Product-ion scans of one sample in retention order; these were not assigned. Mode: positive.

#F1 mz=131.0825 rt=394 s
```
85.053=100
75.101=100
74.094=100
72.057=100
72.042=100
60.056=100
60.046=100
58.079=100
57.078=100
57.073=100
```

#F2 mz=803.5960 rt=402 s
```
803.601=82
803.593=100
803.585=44
785.603=25
785.591=43
785.579=19
785.559=25
413.268=12
184.067=6
```

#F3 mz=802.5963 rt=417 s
```
802.595=100
784.609=13
784.601=13
784.593=21
784.581=17
784.557=13
184.070=8
```

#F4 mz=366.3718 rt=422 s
```
366.376=65
88.124=15
88.115=95
88.111=100
84.084=10
83.092=10
```

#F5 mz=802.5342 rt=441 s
```
802.535=100
802.523=97
800.007=6
148.129=3
```

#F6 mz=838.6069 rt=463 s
```
838.610=62
838.597=99
780.584=16
780.572=29
780.564=55
780.557=78
780.541=100
780.529=61
780.517=29
```

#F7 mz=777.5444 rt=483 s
```
777.533=100
703.726=6
694.696=6
184.073=12
```

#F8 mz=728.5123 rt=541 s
```
728.515=75
728.507=100
725.543=6
711.568=6
703.608=6
146.988=3
```

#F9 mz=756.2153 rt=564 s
```
730.307=50
714.294=50
697.492=50
670.486=50
662.621=50
551.306=50
184.074=100
184.068=50
```

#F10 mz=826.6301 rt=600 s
```
826.642=100
826.630=96
768.613=22
768.605=33
768.593=66
768.586=65
768.574=95
768.562=61
768.542=36
767.571=18
```

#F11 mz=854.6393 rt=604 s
```
854.642=100
796.593=75
796.581=91
796.569=67
796.557=36
```

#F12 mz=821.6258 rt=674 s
```
821.630=100
821.614=99
810.595=22
809.574=16
808.589=16
808.561=11
763.605=38
763.585=16
763.562=11
```

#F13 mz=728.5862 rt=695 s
```
728.586=100
728.579=89
711.560=9
710.603=19
710.591=19
710.576=9
587.531=9
59.067=5
```

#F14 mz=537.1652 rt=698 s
```
537.168=100
535.509=8
520.149=22
520.139=26
520.120=7
504.121=11
504.089=15
```

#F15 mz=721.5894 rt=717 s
```
721.596=85
721.589=100
184.069=8
```

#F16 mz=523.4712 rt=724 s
```
523.470=100
465.274=4
463.198=4
418.032=4
391.061=4
382.219=4
239.264=4
211.205=4
109.104=4
59.060=4
```

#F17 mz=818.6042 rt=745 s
```
818.601=100
801.606=8
756.800=4
635.581=4
341.271=4
```

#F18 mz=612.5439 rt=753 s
```
612.552=55
612.545=61
612.538=100
577.519=26
577.502=40
577.488=14
575.497=9
314.265=9
```

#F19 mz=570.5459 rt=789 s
```
570.566=48
570.555=100
570.545=84
570.535=77
570.525=33
570.515=18
570.498=21
570.471=18
570.461=46
570.451=43
```

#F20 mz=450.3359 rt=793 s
```
450.341=100
279.150=4
225.060=4
145.122=4
60.079=4
59.066=42
58.888=4
```

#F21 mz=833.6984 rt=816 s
```
833.708=68
833.695=100
833.687=86
185.078=6
184.067=6
```

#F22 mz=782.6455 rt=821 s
```
782.656=73
782.640=100
764.634=40
764.622=20
602.564=13
```

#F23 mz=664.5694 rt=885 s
```
664.575=100
664.560=83
647.580=17
646.624=22
629.544=17
369.349=27
369.338=17
295.226=11
```

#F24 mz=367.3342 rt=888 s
```
367.335=82
367.329=100
89.115=8
88.119=15
88.115=15
88.111=23
```

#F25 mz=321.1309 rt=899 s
```
321.134=100
321.129=71
262.981=18
244.164=11
59.072=6
```

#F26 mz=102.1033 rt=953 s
```
74.100=37
60.085=72
60.048=100
58.075=9
58.071=16
```

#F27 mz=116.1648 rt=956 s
```
74.098=100
72.083=5
```

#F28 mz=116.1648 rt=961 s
```
74.099=100
72.083=5
```

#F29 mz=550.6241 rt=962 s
```
550.907=18
550.648=28
550.632=100
550.618=54
550.612=46
550.602=23
550.499=28
550.423=32
550.406=18
550.360=13
```

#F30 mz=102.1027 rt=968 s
```
74.106=17
74.099=57
60.083=99
60.048=100
58.068=26
```

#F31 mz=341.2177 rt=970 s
```
341.221=100
341.213=70
281.249=20
280.939=20
239.087=40
214.118=20
59.073=20
59.066=40
```

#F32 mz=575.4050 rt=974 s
```
575.397=100
493.248=39
59.064=51
```

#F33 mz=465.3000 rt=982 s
```
465.296=100
448.122=18
448.086=11
407.241=24
407.215=11
405.228=18
301.137=24
181.022=18
```

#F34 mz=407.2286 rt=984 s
```
407.227=100
349.178=13
59.074=9
59.068=9
59.061=9
```

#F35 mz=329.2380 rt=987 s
```
329.239=100
253.003=33
252.992=58
252.988=25
251.003=58
250.998=33
174.993=50
174.986=33
98.988=41
```

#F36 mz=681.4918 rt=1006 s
```
681.490=100
679.886=10
```

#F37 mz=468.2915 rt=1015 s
```
468.293=100
468.287=100
301.145=60
301.132=50
```

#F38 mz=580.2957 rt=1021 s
```
580.295=100
580.289=72
302.156=39
302.148=33
302.143=78
302.136=28
301.140=78
301.130=33
```

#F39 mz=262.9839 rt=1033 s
```
262.983=100
202.969=10
132.138=21
113.057=10
104.989=21
81.046=10
```

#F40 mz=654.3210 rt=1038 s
```
654.326=42
654.319=47
654.312=42
637.328=53
637.318=42
637.307=100
637.296=42
637.275=21
```

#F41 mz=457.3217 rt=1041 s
```
457.324=100
440.249=24
59.066=37
59.059=24
```

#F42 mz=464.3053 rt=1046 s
```
464.311=70
464.302=100
447.132=35
447.123=80
447.117=90
447.111=75
447.105=75
431.088=35
74.102=30
```

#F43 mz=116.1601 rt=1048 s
```
74.098=100
72.083=5
```

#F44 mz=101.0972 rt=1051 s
```
101.096=100
83.102=21
83.088=21
72.080=11
71.062=11
59.070=11
59.065=33
59.059=21
59.049=33
55.056=21
```

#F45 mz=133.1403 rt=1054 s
```
133.141=100
133.138=58
105.067=5
87.105=5
87.103=13
87.100=10
87.095=5
86.094=10
72.081=3
59.073=3
```

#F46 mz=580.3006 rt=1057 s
```
580.308=57
580.301=62
580.295=95
302.160=19
302.148=81
302.138=66
301.147=66
301.139=81
301.134=100
```

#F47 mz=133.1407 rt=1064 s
```
133.145=41
133.140=100
115.130=5
91.051=2
90.096=2
87.876=2
87.103=14
87.098=14
69.044=2
58.068=2
```

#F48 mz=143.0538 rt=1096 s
```
143.052=67
102.089=51
101.109=67
101.105=100
101.011=67
84.084=84
84.080=51
82.995=33
```

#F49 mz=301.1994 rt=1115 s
```
284.169=100
240.985=65
59.070=32
59.062=32
```

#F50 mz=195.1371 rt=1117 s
```
177.108=65
153.074=65
133.086=65
133.083=100
119.080=32
108.055=32
89.070=32
89.062=100
89.056=32
67.028=32
```

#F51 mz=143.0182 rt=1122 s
```
143.022=100
143.019=61
102.096=61
101.109=100
101.105=61
101.010=100
101.006=61
84.080=61
83.003=61
83.000=61
```

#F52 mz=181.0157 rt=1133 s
```
181.012=14
140.040=9
140.010=38
140.007=72
140.002=100
139.998=57
98.975=72
```

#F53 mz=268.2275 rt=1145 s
```
268.230=100
251.202=29
251.182=21
209.165=65
209.155=15
195.102=21
191.148=15
117.101=15
84.083=21
```

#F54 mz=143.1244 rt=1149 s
```
143.123=100
125.031=19
101.109=40
101.105=40
101.007=19
84.082=30
84.080=19
82.999=30
82.996=19
```

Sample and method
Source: Homo sapiens
Preparation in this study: Plasma lipid extraction; UPLC (ACQUITY H-Class) coupled to TripleTOF 5600 mass spectrometer.
Material: plasma
Clinical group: cervical intraepithelial neoplasia grade 1
Dataset: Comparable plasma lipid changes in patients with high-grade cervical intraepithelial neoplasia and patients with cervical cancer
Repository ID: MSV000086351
